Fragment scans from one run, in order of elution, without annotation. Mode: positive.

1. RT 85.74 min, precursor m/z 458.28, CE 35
149.08(0.386),
186.12(0.250),
307.35(0.202),
309.13(0.095),
331.20(0.245),
351.28(0.202),
359.77(0.218),
381.39(1.000),
396.51(0.265),
407.29(0.166),
409.43(0.090),
411.89(0.165),
412.69(0.328),
423.16(0.059),
426.19(0.116),
435.89(0.226),
440.29(0.847),
441.28(0.195)

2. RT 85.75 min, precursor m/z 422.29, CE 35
130.94(0.204),
147.28(0.174),
189.02(0.177),
247.23(0.313),
255.04(0.180),
261.44(0.218),
263.12(0.158),
265.16(0.874),
281.40(0.138),
283.27(0.138),
337.43(0.153),
339.49(0.133),
355.44(0.570),
373.05(0.565),
377.04(0.144),
386.78(0.270),
404.26(1.000),
405.08(0.273)

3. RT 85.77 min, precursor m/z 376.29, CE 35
135.13(0.059),
153.97(0.061),
195.06(0.088),
218.91(0.049),
221.62(0.059),
223.03(0.030),
249.22(0.071),
265.35(0.053),
273.35(0.051),
300.35(0.062),
313.32(0.082),
317.31(0.032),
327.43(0.089),
341.34(1.000),
345.98(0.039),
350.70(0.037),
358.73(0.308),
359.45(0.182)

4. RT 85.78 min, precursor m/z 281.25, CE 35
111.01(0.062),
122.86(0.062),
133.11(0.077),
135.03(0.055),
149.01(0.114),
151.09(0.088),
181.19(0.073),
183.11(0.066),
189.09(0.075),
199.23(0.151),
205.17(0.087),
211.26(0.112),
223.10(0.112),
235.10(0.114),
239.32(0.196),
245.27(0.795),
263.26(1.000),
266.05(0.110)

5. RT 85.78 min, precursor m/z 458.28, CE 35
146.57(0.178),
151.28(0.239),
157.03(0.194),
189.00(0.439),
202.95(0.398),
277.02(0.174),
347.25(0.281),
352.58(0.167),
394.39(0.161),
409.32(0.222),
412.52(0.366),
413.40(0.574),
422.59(0.570),
423.43(0.170),
427.32(0.340),
439.97(0.682),
441.11(1.000),
448.92(0.188)

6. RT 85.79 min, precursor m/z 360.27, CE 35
134.86(0.043),
179.05(0.055),
223.34(0.046),
227.24(0.048),
248.16(0.058),
252.50(0.070),
267.38(0.066),
268.24(0.106),
274.74(0.046),
284.89(0.044),
307.07(0.060),
323.91(0.046),
325.22(0.104),
329.03(0.064),
332.25(0.041),
341.73(0.110),
342.41(1.000),
350.76(0.058)

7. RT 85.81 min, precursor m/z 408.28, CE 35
145.08(0.177),
201.08(0.091),
212.98(0.108),
219.21(0.129),
246.01(0.122),
265.16(0.249),
287.01(0.124),
299.10(0.135),
323.37(0.141),
330.81(0.157),
337.10(0.242),
341.48(0.722),
358.14(0.134),
358.96(0.130),
371.89(0.260),
377.03(0.126),
390.33(1.000),
391.09(0.917)

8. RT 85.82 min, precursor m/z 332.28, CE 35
94.99(0.238),
109.08(0.268),
135.19(0.329),
167.00(0.251),
197.08(0.391),
211.39(0.118),
219.27(0.094),
237.17(0.538),
239.35(0.094),
243.12(0.205),
255.99(0.346),
261.25(0.164),
265.16(0.182),
276.33(0.241),
279.38(1.000),
296.45(0.427),
297.29(0.302),
314.64(0.502)

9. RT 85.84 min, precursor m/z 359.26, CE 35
121.10(0.011),
134.88(0.014),
173.20(0.013),
208.35(0.012),
233.22(0.014),
247.29(0.036),
251.24(0.249),
265.26(0.097),
269.76(0.012),
273.18(0.020),
291.16(0.019),
296.15(0.027),
299.10(0.021),
315.30(0.020),
323.21(0.037),
328.22(0.034),
341.34(1.000),
349.68(0.018)

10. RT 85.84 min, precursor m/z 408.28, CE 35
135.03(0.099),
174.88(0.121),
211.11(0.133),
229.38(0.082),
242.99(0.086),
271.32(0.099),
273.36(0.080),
323.26(0.153),
337.32(0.088),
341.30(0.259),
355.14(0.094),
364.44(0.120),
367.30(0.225),
372.74(0.226),
377.01(0.195),
390.31(1.000),
391.19(0.322),
399.23(0.228)

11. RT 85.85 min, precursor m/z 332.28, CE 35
153.13(0.150),
173.39(0.331),
176.59(0.153),
210.60(0.203),
213.30(0.384),
227.48(0.197),
238.92(0.153),
240.83(0.196),
254.11(0.229),
255.15(0.149),
276.30(0.865),
278.96(0.457),
283.03(0.541),
297.18(0.306),
301.12(0.550),
311.56(0.261),
313.95(0.317),
315.04(1.000)

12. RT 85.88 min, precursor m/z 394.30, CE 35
150.97(0.339),
173.30(0.259),
220.01(0.223),
239.99(0.225),
243.29(0.212),
247.37(0.381),
263.07(0.222),
327.11(0.264),
333.56(0.230),
341.23(1.000),
349.34(0.416),
353.06(0.447),
358.08(0.457),
359.10(0.621),
363.33(0.250),
376.15(0.809),
377.13(0.891),
379.33(0.431)

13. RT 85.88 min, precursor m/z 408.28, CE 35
157.12(0.094),
173.04(0.177),
179.15(0.139),
253.25(0.070),
265.06(0.171),
273.24(0.088),
299.35(0.156),
301.48(0.094),
306.37(0.110),
312.98(0.163),
341.25(0.347),
342.80(0.097),
355.29(0.280),
372.42(0.130),
373.20(0.312),
377.30(0.072),
390.37(1.000),
391.42(0.336)

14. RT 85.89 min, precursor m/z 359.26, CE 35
143.16(0.019),
187.09(0.019),
201.27(0.016),
213.05(0.015),
225.58(0.021),
233.07(0.015),
245.05(0.015),
246.91(0.031),
249.45(0.032),
251.20(0.140),
256.61(0.067),
265.35(0.067),
293.43(0.022),
296.32(0.029),
304.13(0.017),
308.98(0.021),
323.38(0.029),
341.23(1.000)

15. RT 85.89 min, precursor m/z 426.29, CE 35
282.36(0.279),
339.27(0.830),
364.08(0.179),
366.46(0.215),
391.34(0.147),
398.85(0.350),
407.85(0.787),
408.68(1.000)

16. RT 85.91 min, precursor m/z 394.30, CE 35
212.81(0.149),
229.33(0.267),
263.49(0.151),
296.57(0.396),
328.34(0.240),
331.19(0.426),
334.20(0.131),
335.27(0.328),
341.35(1.000),
345.10(0.143),
349.08(0.139),
353.24(0.323),
359.09(0.562),
363.07(0.337),
375.34(0.157),
376.38(1.000),
377.35(0.348),
391.31(0.388)

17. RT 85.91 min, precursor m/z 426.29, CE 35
146.91(0.060),
155.11(0.029),
177.10(0.282),
243.29(0.070),
300.39(0.067),
310.30(0.124),
324.46(0.160),
339.45(0.113),
407.05(0.054),
408.22(1.000)

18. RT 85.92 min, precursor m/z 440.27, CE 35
149.17(0.210),
158.07(0.112),
185.22(0.106),
259.20(0.130),
277.19(0.130),
304.08(0.113),
329.04(0.113),
337.35(0.133),
339.11(0.115),
348.36(0.129),
353.47(0.204),
385.68(0.145),
386.73(0.389),
393.67(0.244),
405.12(0.369),
409.21(0.218),
421.72(1.000),
422.42(0.808)

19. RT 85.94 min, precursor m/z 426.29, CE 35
135.16(0.026),
183.19(0.031),
243.05(0.056),
245.32(0.079),
281.42(0.052),
293.41(0.029),
339.05(0.027),
351.41(0.028),
357.41(0.041),
370.90(0.027),
386.09(0.046),
390.46(0.046),
391.32(0.036),
408.18(1.000),
409.28(0.096),
411.16(0.143),
418.63(0.069),
426.34(0.036)

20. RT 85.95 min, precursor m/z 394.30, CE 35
120.72(0.110),
209.28(0.136),
213.09(0.067),
239.10(0.073),
241.41(0.137),
251.17(0.206),
298.12(0.086),
307.31(0.235),
323.44(0.101),
340.51(0.063),
341.38(1.000),
345.01(0.158),
352.61(0.065),
353.44(0.230),
363.25(0.398),
376.15(0.416),
377.15(0.452),
384.55(0.232)

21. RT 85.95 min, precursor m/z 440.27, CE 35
163.15(0.093),
173.20(0.247),
197.25(0.095),
203.17(0.114),
215.23(0.111),
253.06(0.168),
285.07(0.161),
293.95(0.143),
353.30(0.191),
374.38(0.112),
386.76(0.107),
390.69(0.147),
395.01(0.147),
403.98(0.120),
422.17(1.000),
423.07(0.279),
425.38(0.149),
440.48(0.099)

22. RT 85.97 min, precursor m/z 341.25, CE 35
108.92(0.017),
124.96(0.014),
162.82(0.012),
173.00(0.013),
185.12(0.022),
245.01(0.013),
247.23(0.041),
249.38(0.013),
272.97(0.024),
288.53(0.010),
294.23(0.030),
301.39(0.038),
307.14(0.087),
312.24(0.014),
323.63(0.014),
325.29(1.000)

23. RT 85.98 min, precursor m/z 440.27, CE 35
125.10(0.052),
146.07(0.083),
146.89(0.051),
172.98(0.133),
179.09(0.083),
279.12(0.180),
283.37(0.160),
295.27(0.061),
303.35(0.105),
326.44(0.113),
343.30(0.136),
346.12(0.102),
353.41(0.055),
386.71(0.066),
404.33(0.098),
409.37(0.079),
422.17(1.000),
431.00(0.066)

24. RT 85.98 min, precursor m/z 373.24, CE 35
109.01(0.048),
132.88(0.074),
173.07(0.099),
233.37(0.064),
239.34(0.070),
261.01(0.048),
265.30(0.216),
269.17(0.064),
273.17(0.061),
279.06(0.446),
281.36(0.230),
289.76(0.055),
295.44(0.051),
299.22(0.089),
332.23(0.054),
337.23(0.082),
339.17(0.070),
355.24(1.000)

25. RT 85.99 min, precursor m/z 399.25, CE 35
189.14(0.118),
227.23(0.111),
239.36(0.099),
253.11(0.311),
269.26(0.338),
279.91(0.075),
283.02(0.138),
287.29(0.115),
311.83(0.267),
325.14(0.089),
336.93(0.147),
352.84(0.106),
355.62(0.219),
363.44(0.182),
364.28(0.149),
381.14(1.000),
382.20(0.085),
390.48(0.330)

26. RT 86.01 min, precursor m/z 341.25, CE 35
120.94(0.017),
132.91(0.017),
135.06(0.035),
142.98(0.028),
149.09(0.022),
157.01(0.015),
169.08(0.022),
173.02(0.015),
183.18(0.014),
187.07(0.014),
210.99(0.020),
231.24(0.016),
245.02(0.044),
247.21(0.090),
259.23(0.023),
295.05(0.013),
305.29(0.040),
323.36(1.000)

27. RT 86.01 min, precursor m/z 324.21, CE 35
212.22(0.028),
268.15(1.000)

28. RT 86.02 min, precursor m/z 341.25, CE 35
109.06(0.015),
111.03(0.011),
136.91(0.015),
233.12(0.011),
247.28(0.054),
249.20(0.015),
283.31(0.011),
297.43(0.022),
301.23(0.022),
307.31(0.057),
323.60(0.031),
325.23(1.000),
326.18(0.010)

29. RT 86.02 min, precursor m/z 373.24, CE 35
172.97(0.072),
239.04(0.063),
243.19(0.059),
261.36(0.049),
265.26(0.280),
267.11(0.057),
273.30(0.185),
279.20(0.146),
281.24(0.280),
310.47(0.150),
327.58(0.052),
329.27(0.049),
337.17(0.083),
338.14(0.063),
354.24(0.064),
355.16(1.000),
356.18(0.063),
364.47(0.118)

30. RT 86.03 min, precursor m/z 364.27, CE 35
145.06(0.105),
161.14(0.073),
187.23(0.106),
197.33(0.127),
201.79(0.168),
207.00(0.089),
209.48(0.087),
222.92(0.093),
236.21(0.135),
253.25(0.204),
274.78(0.175),
296.65(0.288),
320.47(0.070),
323.28(0.140),
328.98(0.211),
333.12(0.286),
346.14(0.859),
347.20(1.000)

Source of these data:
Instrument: LTQ-FT (Thermo Fisher Scientific)
Sample: a blank or control run
Data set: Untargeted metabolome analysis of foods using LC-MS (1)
